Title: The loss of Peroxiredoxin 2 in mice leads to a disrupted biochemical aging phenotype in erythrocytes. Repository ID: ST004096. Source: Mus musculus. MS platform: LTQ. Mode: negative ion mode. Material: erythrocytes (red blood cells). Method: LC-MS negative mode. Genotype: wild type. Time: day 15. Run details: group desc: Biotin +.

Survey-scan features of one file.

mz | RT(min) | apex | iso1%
255.1 | 2.15 | 1.9e4 | -
254.0 | 2.16 | 4.0e4 | -
359.1 | 2.23 | 2.6e4 | 20
115.2 | 2.55 | 1.8e4 | -
122.9 | 2.65 | 1.4e5 | -
178.1 | 2.79 | 1.4e4 | -
213.1 | 2.87 | 3.0e4 | -
274.8 | 2.88 | 1.7e4 | -
106.5 | 2.89 | 2.6e4 | -
198.1 | 2.89 | 2.6e6 | 10
200.1 | 2.89 | 8.0e5 | 9
396.8 | 2.89 | 1.3e5 | 23
259.6 | 2.89 | 1.1e5 | 16
398.8 | 2.89 | 9.0e4 | 16
234.0 | 2.89 | 2.3e4 | 13
419.1 | 2.89 | 1.5e4 | 40
245.9 | 2.89 | 1.4e4 | 14
236.0 | 2.89 | 1.4e4 | 15
243.8 | 2.90 | 4.2e4 | 17
259.0 | 2.90 | 1.8e4 | -
226.0 | 3.10 | 2.0e4 | -
242.1 | 3.13 | 4.0e5 | 14
244.0 | 3.13 | 3.8e5 | 10
486.7 | 3.13 | 3.0e4 | 33
303.6 | 3.13 | 1.6e4 | -
484.6 | 3.13 | 1.5e4 | -
305.6 | 3.13 | 1.5e4 | -
488.7 | 3.14 | 1.6e4 | 22
462.1 | 3.16 | 2.0e4 | 20
462.2 | 3.22 | 1.6e4 | 35
252.1 | 3.38 | 1.3e4 | -
143.2 | 3.67 | 2.6e4 | -
106.5 | 3.72 | 2.0e4 | -
150.1 | 3.96 | 1.5e4 | -
313.1 | 4.04 | 1.4e4 | -
317.6 | 4.04 | 1.3e4 | -
204.1 | 4.06 | 2.5e4 | 25
158.3 | 4.07 | 3.4e6 | 9
157.4 | 4.07 | 5.3e5 | -
219.8 | 4.07 | 1.8e4 | 17
